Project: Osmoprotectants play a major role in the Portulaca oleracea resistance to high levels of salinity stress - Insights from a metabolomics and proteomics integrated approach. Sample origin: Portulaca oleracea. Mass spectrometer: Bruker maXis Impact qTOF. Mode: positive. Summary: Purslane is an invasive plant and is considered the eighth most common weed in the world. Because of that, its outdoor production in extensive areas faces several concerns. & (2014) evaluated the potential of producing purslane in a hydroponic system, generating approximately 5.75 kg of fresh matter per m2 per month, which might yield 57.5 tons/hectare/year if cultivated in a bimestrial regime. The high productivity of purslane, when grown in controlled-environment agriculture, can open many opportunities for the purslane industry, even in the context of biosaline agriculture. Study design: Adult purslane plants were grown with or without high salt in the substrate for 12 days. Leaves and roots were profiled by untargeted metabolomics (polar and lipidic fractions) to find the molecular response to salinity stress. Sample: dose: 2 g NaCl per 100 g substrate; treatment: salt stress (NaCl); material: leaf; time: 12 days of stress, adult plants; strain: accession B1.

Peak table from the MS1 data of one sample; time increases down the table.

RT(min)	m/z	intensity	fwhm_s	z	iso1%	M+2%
15.66	470.329	9.6e2	25	-	-	-
15.66	954.790	8.4e2	19	-	-	-
15.67	821.737	1.3e3	45	-	-	-
15.67	522.593	8.4e2	11	-	-	-
15.67	758.879	7.3e2	10	-	-	-
15.68	817.257	7.5e2	4	-	-	-
15.68	355.009	8.8e2	4	-	-	-
15.69	505.848	9.7e2	4	-	-	-
15.70	782.718	1.3e3	44	-	-	-
15.70	751.531	9.8e2	31	-	-	-
15.71	933.005	8.2e2	4	-	-	-
15.71	526.552	7.4e2	3	-	-	-
15.72	1013.220	1.2e3	8	-	-	-
15.73	549.555	1.1e3	8	-	-	-
15.73	739.198	9.2e2	26	3	123	-
15.73	797.574	7.8e2	13	-	-	-
15.73	987.748	7.2e2	7	-	-	-
15.73	433.329	8.5e2	58	-	-	-
15.73	344.226	8.2e2	10	-	-	-
15.73	781.054	8.0e2	3	-	-	-
15.74	353.264	7.8e2	5	-	-	-
15.74	758.543	7.2e2	6	-	-	-
15.75	395.364	1.3e3	51	-	-	-
15.75	926.157	9.3e2	16	-	-	-
15.75	836.602	8.8e2	27	-	-	-
15.75	842.667	8.3e2	4	-	-	-
15.75	767.651	8.0e2	5	-	-	-
15.76	359.315	8.5e2	5	-	-	-
15.77	436.275	1.4e3	96	-	-	-
15.77	874.962	8.2e2	8	-	-	-
15.78	967.824	1.2e3	15	-	-	-
15.78	841.663	1.1e3	33	-	-	-
15.78	953.786	9.7e2	23	-	-	-
15.78	955.178	9.5e2	22	-	-	-
15.78	719.850	8.4e2	4	-	-	-
15.79	549.402	1.3e3	72	-	-	-
15.80	933.861	1.2e3	30	-	-	-
15.80	925.656	8.1e2	4	-	-	-
15.81	932.999	9.6e2	4	-	-	-
15.81	896.635	8.0e2	9	-	-	-
15.82	902.721	1.0e3	12	-	-	-
15.82	778.227	1.0e3	27	-	-	-
15.83	966.820	1.3e3	14	-	-	-
15.83	587.354	1.1e3	72	-	-	-
15.83	899.771	7.9e2	8	-	-	-
15.83	549.557	7.6e2	5	-	-	-
15.83	356.907	1.2e3	27	-	-	-
15.83	1071.259	7.2e2	9	-	-	-
15.84	783.719	1.1e3	19	-	-	-
15.84	297.241	9.1e2	19	-	-	-
15.84	988.753	8.5e2	9	-	-	-
15.85	729.591	1.1e3	30	-	-	-
15.85	430.240	9.1e2	10	-	-	-
15.85	1013.218	9.1e2	17	-	-	-
15.85	430.910	8.6e2	4	-	-	-
15.85	522.593	8.0e2	9	-	-	-
15.86	954.676	1.1e3	27	-	-	-
15.86	681.489	1.0e3	14	-	-	-
15.86	816.920	1.0e3	12	-	-	-
15.86	777.891	9.8e2	33	-	-	-
15.86	1042.240	9.0e2	11	-	-	-
15.86	505.850	8.5e2	11	-	-	-
15.86	720.519	8.1e2	7	-	-	-
15.87	308.191	7.8e2	5	-	-	-
15.87	855.615	7.6e2	7	-	-	-
15.87	983.697	7.5e2	3	-	-	-
15.88	897.136	9.7e2	39	-	-	-
15.88	1041.739	7.9e2	4	-	-	-
15.88	700.503	7.8e2	8	-	-	-
15.90	306.892	1.1e3	49	-	-	-
15.90	720.186	8.8e2	18	-	-	-
15.91	838.593	1.1e3	42	-	-	-
15.91	758.880	1.1e3	15	-	-	-
15.92	700.839	1.1e3	21	-	-	-
15.92	739.533	9.5e2	10	-	-	-
15.92	719.851	8.6e2	4	-	-	-
15.92	1037.866	7.6e2	7	-	-	-
15.92	894.645	7.5e2	3	-	-	-
15.93	958.873	9.4e2	20	1	93	-
15.93	300.894	9.0e2	6	-	-	-
15.93	550.625	7.7e2	11	-	-	-
15.93	491.836	7.6e2	8	-	-	-
15.94	623.026	8.2e2	8	-	-	-
15.95	441.295	1.0e3	68	-	-	-
15.95	868.115	9.9e2	17	-	-	-
15.96	885.766	9.0e2	3	-	-	-
15.96	758.215	8.2e2	4	-	-	-
15.97	355.008	9.0e2	10	-	-	-
15.97	693.489	8.1e2	3	-	-	-
15.97	398.382	7.2e2	6	-	-	-
15.97	797.573	1.0e3	4	-	-	-
15.97	664.460	9.6e2	16	-	-	-
15.97	610.648	7.8e2	7	-	-	-
15.98	884.761	9.1e2	2	-	-	-
15.99	505.852	9.6e2	4	-	-	-
15.99	955.176	8.4e2	10	-	-	-
15.99	1013.720	7.5e2	5	-	-	-
16.00	304.893	9.1e2	18	-	-	-
16.00	430.241	7.4e2	8	-	-	-
16.01	897.136	9.6e2	20	-	-	-
16.01	681.487	9.4e2	7	-	-	-
16.01	482.400	7.4e2	3	-	-	-
16.01	797.909	7.3e2	13	-	-	-
16.02	751.626	1.3e3	13	-	-	-
16.02	984.197	9.0e2	4	-	-	-
16.02	926.155	1.0e3	9	-	-	-
16.02	593.618	9.9e2	10	-	-	-
16.03	791.580	1.3e3	14	-	-	-
16.03	662.144	9.0e2	5	-	-	-
16.04	774.609	1.3e3	9	-	-	-
16.05	550.626	8.1e2	8	-	-	-
16.05	1042.240	7.4e2	5	-	-	-
16.07	821.579	9.8e2	7	1	76	-
16.07	359.313	7.8e2	4	-	-	-
16.07	300.895	8.1e2	3	-	-	-
16.07	778.562	7.3e2	3	-	-	-
16.08	836.267	9.8e2	13	-	-	-
16.08	882.721	9.7e2	9	-	-	-
16.08	805.597	9.4e2	9	-	-	-
16.09	694.738	1.1e3	27	-	-	-
16.09	537.557	9.5e2	23	-	-	-
16.09	896.765	8.8e2	6	-	-	-
16.10	882.716	1.2e3	7	-	-	-
16.11	852.708	9.9e2	9	-	-	-
16.12	369.349	1.4e3	34	-	-	-
16.12	729.590	7.8e2	17	-	-	-
16.12	855.617	7.7e2	9	-	-	-
16.12	809.736	1.0e3	34	-	-	-
16.12	839.094	1.0e3	16	-	-	-
16.13	858.799	9.2e2	23	-	-	-
16.13	781.053	9.1e2	30	-	-	-
16.13	885.667	8.8e2	8	-	-	-
16.13	708.662	7.6e2	8	-	-	-
16.14	926.157	1.0e3	45	-	-	-
16.14	901.643	9.6e2	4	-	-	-
16.15	739.533	1.3e3	10	-	-	-
16.15	700.503	8.5e2	9	-	-	-
16.15	758.544	8.4e2	6	-	-	-
16.16	482.401	1.1e3	8	-	-	-
16.16	720.519	8.0e2	4	-	-	-
16.17	438.377	9.1e2	17	-	-	-
16.17	758.879	1.0e3	18	-	-	-
16.17	896.636	9.5e2	32	-	-	-
16.17	875.297	9.5e2	2	-	-	-
16.18	563.572	1.1e3	35	-	-	-
16.18	491.834	1.0e3	3	-	-	-
16.18	290.181	8.4e2	9	-	-	-
16.18	751.530	8.3e2	18	-	-	-
16.18	683.650	7.6e2	9	-	-	-
16.19	713.616	8.8e2	2	-	-	-
16.19	308.193	7.7e2	8	-	-	-
16.20	708.662	7.9e2	8	-	-	-
16.20	795.721	7.4e2	4	-	-	-
16.21	752.032	9.0e2	4	-	-	-
16.22	835.751	1.3e3	22	-	-	-
16.22	635.448	7.4e2	5	-	-	-
16.22	698.672	9.5e2	10	-	-	-
16.22	505.851	7.9e2	11	-	-	-
16.22	378.897	7.8e2	5	-	-	-
16.22	398.384	7.2e2	5	-	-	-
16.23	304.894	1.4e3	18	-	-	-
16.24	410.384	1.4e3	37	-	-	-
16.24	704.579	1.0e3	2	-	-	-
16.24	797.574	9.0e2	30	-	-	-
16.24	1026.826	7.9e2	5	-	-	-
16.24	810.746	7.5e2	6	-	-	-
16.24	816.920	7.2e2	11	-	-	-
16.25	587.353	7.5e2	8	-	-	-
16.27	759.215	1.1e3	81	-	-	-
16.28	429.370	9.3e2	49	-	-	-
16.28	306.892	8.3e2	15	-	-	-
16.28	535.541	7.8e2	6	-	-	-
16.29	697.665	1.5e3	22	-	-	-
16.29	868.115	1.0e3	18	-	-	-
16.30	399.396	9.9e2	25	-	-	-
16.30	702.619	9.5e2	19	-	-	-
16.30	700.837	8.6e2	5	-	-	-
16.30	642.463	8.6e2	4	-	-	-
16.30	580.599	7.8e2	6	-	-	-
16.31	925.656	1.1e3	38	-	-	-
16.31	855.676	1.1e3	31	1	64	-
16.31	300.895	9.0e2	6	-	-	-
16.31	1521.964	8.6e2	7	-	-	-
16.31	723.010	8.5e2	4	-	-	-
16.32	778.228	9.6e2	12	-	-	-
16.32	549.555	8.2e2	6	-	-	-
16.32	817.662	1.1e3	38	-	-	-
16.32	829.662	8.8e2	31	-	-	-
16.33	719.599	1.1e3	30	-	-	-
16.33	954.677	8.3e2	11	-	-	-
16.34	398.383	9.4e2	14	-	-	-
16.34	722.509	7.9e2	17	-	-	-
16.35	424.895	9.2e2	7	-	-	-
16.35	479.235	7.6e2	18	-	-	-
16.36	491.834	1.0e3	14	-	-	-
16.37	470.329	7.6e2	9	-	-	-
16.38	679.631	8.3e2	2	-	-	-
16.38	794.769	7.7e2	4	-	-	-
16.39	720.184	7.2e2	3	-	-	-
16.40	809.734	9.0e2	5	-	-	-
16.40	1012.717	7.2e2	9	2	90	-
16.41	1041.797	1.4e3	35	-	-	-
16.41	654.328	8.1e2	25	-	-	-
16.41	580.598	7.8e2	5	-	-	-
16.41	489.802	7.4e2	6	-	-	-
16.42	874.964	1.1e3	4	-	-	-
16.42	550.624	9.5e2	10	-	-	-
16.42	453.781	8.2e2	4	-	-	-
16.42	818.665	7.8e2	8	-	-	-
16.43	430.241	1.1e3	16	-	-	-
16.43	513.839	8.7e2	5	-	-	-
16.43	922.716	8.0e2	10	-	-	-
16.44	361.025	1.3e3	68	-	-	-
16.44	816.585	7.4e2	2	-	-	-
16.45	1026.826	1.2e3	26	-	-	-
16.45	855.618	8.5e2	13	-	-	-
16.45	700.503	7.6e2	5	-	-	-
16.46	758.880	1.1e3	7	-	-	-
16.46	955.180	7.6e2	5	-	-	-
16.46	661.810	7.4e2	9	-	-	-
16.47	297.241	9.2e2	12	-	-	-
16.47	797.737	1.5e3	28	-	-	-
16.47	827.699	1.1e3	2	-	-	-
16.47	700.838	8.9e2	10	-	-	-
16.47	855.278	7.7e2	4	-	-	-
16.48	1025.823	1.5e3	18	-	-	-
16.48	683.649	1.0e3	21	-	-	-
16.50	688.603	1.2e3	15	-	-	-
16.50	550.624	7.8e2	7	-	-	-
16.50	693.491	7.6e2	4	-	-	-
16.51	824.758	1.1e3	13	-	-	-
16.51	356.907	1.0e3	91	-	-	-
16.51	430.241	9.6e2	14	-	-	-
16.51	958.870	9.4e2	8	-	-	-
16.51	681.488	7.5e2	5	-	-	-
16.52	901.789	9.6e2	12	-	-	-
16.52	984.199	8.7e2	28	-	-	-
16.52	482.402	1.3e3	5	-	-	-
16.52	739.198	9.4e2	6	-	-	-
16.52	306.892	7.2e2	9	-	-	-
16.53	751.531	7.8e2	6	2	89	-
16.54	778.560	9.2e2	5	-	-	-
16.54	731.605	7.4e2	13	-	-	-
16.55	846.748	9.2e2	4	-	-	-
16.55	513.838	8.2e2	9	-	-	-
16.55	739.867	7.8e2	4	-	-	-
16.56	959.875	9.7e2	16	-	-	-
16.56	924.799	8.0e2	8	-	-	-
16.56	722.512	7.3e2	5	-	-	-
16.57	438.375	8.5e2	11	-	-	-
16.57	778.227	7.9e2	7	-	-	-
16.58	896.761	8.2e2	6	-	-	-
16.59	868.114	8.5e2	11	-	-	-
16.60	471.792	1.4e3	13	-	-	-
16.60	816.922	1.2e3	13	-	-	-
16.60	453.781	1.1e3	12	-	-	-
16.61	384.367	1.2e3	35	-	-	-
16.61	433.329	9.3e2	7	-	-	-
16.61	1023.876	7.8e2	4	-	-	-
16.61	491.834	7.7e2	14	-	-	-
16.62	378.897	7.7e2	10	-	-	-
16.63	304.894	1.2e3	50	-	-	-
16.63	809.573	8.6e2	5	-	-	-
16.63	623.027	8.1e2	31	-	-	-
16.64	958.873	1.1e3	18	-	-	-
16.64	860.764	1.0e3	28	1	83	-
16.64	855.613	8.0e2	4	-	-	-
16.64	896.632	7.5e2	2	-	-	-
16.65	489.803	1.1e3	9	-	-	-
16.66	654.327	9.8e2	9	-	-	-
16.67	778.225	9.6e2	7	-	-	-
16.67	874.777	9.2e2	6	-	-	-
16.67	470.329	8.9e2	10	-	-	-
16.67	479.236	8.3e2	5	-	-	-
16.67	441.296	7.5e2	8	-	-	-
16.67	844.682	9.6e2	27	-	-	-
16.68	782.721	9.7e2	8	-	-	-
16.68	344.225	9.5e2	19	-	-	-
16.68	897.136	9.3e2	16	-	-	-
16.68	531.850	8.4e2	6	-	-	-
16.69	549.402	1.1e3	15	-	-	-
16.69	794.719	9.6e2	10	-	-	-
16.69	722.509	9.4e2	7	-	-	-
16.71	1015.780	1.1e3	12	1	75	-
16.71	984.888	1.1e3	26	-	-	-
16.71	468.385	9.2e2	7	-	-	-
16.72	536.435	1.1e3	8	-	-	-
16.72	739.198	7.2e2	5	3	153	-
16.72	662.144	1.2e3	9	-	-	-
16.72	758.877	8.2e2	4	-	-	-
16.73	545.506	8.8e2	6	-	-	-
16.73	810.073	8.5e2	38	-	-	-
16.74	715.576	8.6e2	7	-	-	-
16.75	642.797	1.0e3	3	-	-	-
16.75	1042.236	8.5e2	18	-	-	-
16.75	816.918	8.1e2	11	-	-	-
16.76	297.240	9.3e2	15	-	-	-
16.76	886.780	8.2e2	9	-	-	-
16.77	1005.819	9.4e2	10	-	-	-
16.77	871.698	1.3e3	14	1	59	-
16.77	587.354	9.9e2	58	-	-	-
16.77	300.893	8.2e2	8	-	-	-
16.78	851.777	9.2e2	11	-	-	-
16.78	458.257	8.2e2	9	-	-	-
16.80	700.838	8.4e2	16	-	-	-
16.81	867.614	9.5e2	50	-	-	-
16.81	809.573	9.2e2	9	-	-	-
16.81	720.184	7.4e2	9	-	-	-
16.82	985.891	1.0e3	19	-	-	-
16.82	838.593	9.0e2	12	-	-	-
16.82	424.893	8.3e2	4	-	-	-
16.82	299.256	7.7e2	12	-	-	-
16.82	777.891	7.5e2	8	3	112	-
16.83	855.730	9.1e2	6	-	-	-
16.83	522.593	8.1e2	12	-	-	-
16.84	811.753	1.3e3	25	1	61	-
16.84	550.624	9.6e2	12	-	-	-
16.84	929.752	8.1e2	7	-	-	-
16.84	824.757	7.6e2	8	-	-	-
16.85	877.788	8.4e2	11	-	-	-
16.85	429.370	7.2e2	6	-	-	-
16.85	983.696	7.2e2	6	-	-	-
16.86	306.892	1.1e3	24	-	-	-
16.86	839.095	8.5e2	38	-	-	-
16.86	410.384	8.3e2	13	-	-	-
16.87	835.930	7.4e2	3	-	-	-
16.87	355.009	7.2e2	3	-	-	-
16.87	453.781	7.2e2	6	-	-	-
16.88	945.724	1.5e3	10	1	66	-
16.88	881.743	1.1e3	10	-	-	-
16.88	531.850	8.4e2	4	-	-	-
16.89	297.241	8.2e2	3	-	-	-
16.90	758.880	1.1e3	17	-	-	-
16.90	820.734	8.2e2	13	-	-	-
16.91	896.635	9.4e2	13	2	88	-
16.91	661.812	8.0e2	3	-	-	-
16.92	654.327	8.5e2	11	-	-	-
16.92	797.910	8.3e2	5	-	-	-
16.92	984.197	7.9e2	8	-	-	-
16.92	664.460	9.0e2	20	-	-	-
16.93	686.639	1.2e3	12	-	-	-
16.94	815.702	1.1e3	24	-	-	-
16.95	739.532	9.1e2	5	3	102	-
16.95	781.053	7.5e2	4	-	-	-
16.97	461.360	9.5e2	43	-	-	-
16.97	816.919	8.8e2	11	-	-	-
16.98	762.707	9.1e2	11	-	-	-
16.98	720.186	8.9e2	18	-	-	-
17.01	441.295	9.2e2	8	-	-	-
17.01	752.030	8.3e2	5	-	-	-
17.01	836.268	7.4e2	3	-	-	-
17.02	797.572	1.0e3	10	-	-	-
17.02	388.252	8.3e2	9	-	-	-
17.02	429.369	7.8e2	11	-	-	-
17.02	491.835	8.9e2	13	-	-	-
17.02	855.949	7.3e2	5	-	-	-
17.03	778.227	1.0e3	24	-	-	-
17.03	955.176	8.7e2	8	-	-	-
17.04	831.678	1.0e3	39	1	77	-
17.04	809.574	7.5e2	7	-	-	-
17.05	703.575	7.6e2	4	-	-	-
17.07	780.552	1.1e3	74	-	-	-
17.07	954.675	8.2e2	5	-	-	-
17.07	433.329	8.0e2	23	-	-	-
17.07	664.454	7.6e2	4	-	-	-
17.08	841.719	8.4e2	15	-	-	-
17.09	300.893	1.2e3	12	-	-	-
17.09	983.697	1.0e3	14	2	78	-
17.09	855.614	7.8e2	3	-	-	-
17.10	1013.217	7.4e2	17	-	-	-
17.11	423.396	9.0e2	10	-	-	-
17.11	505.851	7.3e2	16	-	-	-
17.12	324.150	1.4e3	10	-	-	-
17.12	752.034	8.6e2	3	-	-	-
17.12	857.693	1.0e3	33	-	-	-
17.12	874.959	7.8e2	6	-	-	-
17.14	797.735	8.1e2	5	-	-	-
17.15	722.511	9.5e2	18	-	-	-
17.15	654.327	8.7e2	8	-	-	-
17.16	470.330	8.9e2	5	-	-	-
17.16	896.636	8.5e2	7	-	-	-
17.17	836.268	8.4e2	8	-	-	-
17.18	739.532	9.2e2	23	-	-	-
17.18	816.920	9.0e2	13	-	-	-
17.19	324.151	1.0e3	6	-	-	-
17.19	308.191	9.9e2	8	-	-	-
17.19	700.504	9.3e2	9	3	99	-
17.19	883.709	8.8e2	11	-	-	-
17.19	926.158	8.2e2	17	-	-	-
17.20	850.772	8.3e2	6	-	-	-
17.21	368.423	8.0e2	13	-	-	-
17.21	954.675	8.0e2	3	-	-	-
17.22	681.488	1.3e3	25	-	-	-
17.22	300.893	9.2e2	20	-	-	-
17.23	868.115	9.4e2	54	-	-	-
17.23	693.491	9.0e2	4	-	-	-
17.23	823.753	8.2e2	7	-	-	-
17.23	438.376	8.0e2	7	-	-	-
17.24	838.592	8.6e2	17	-	-	-
17.25	362.924	1.2e3	10	-	-	-
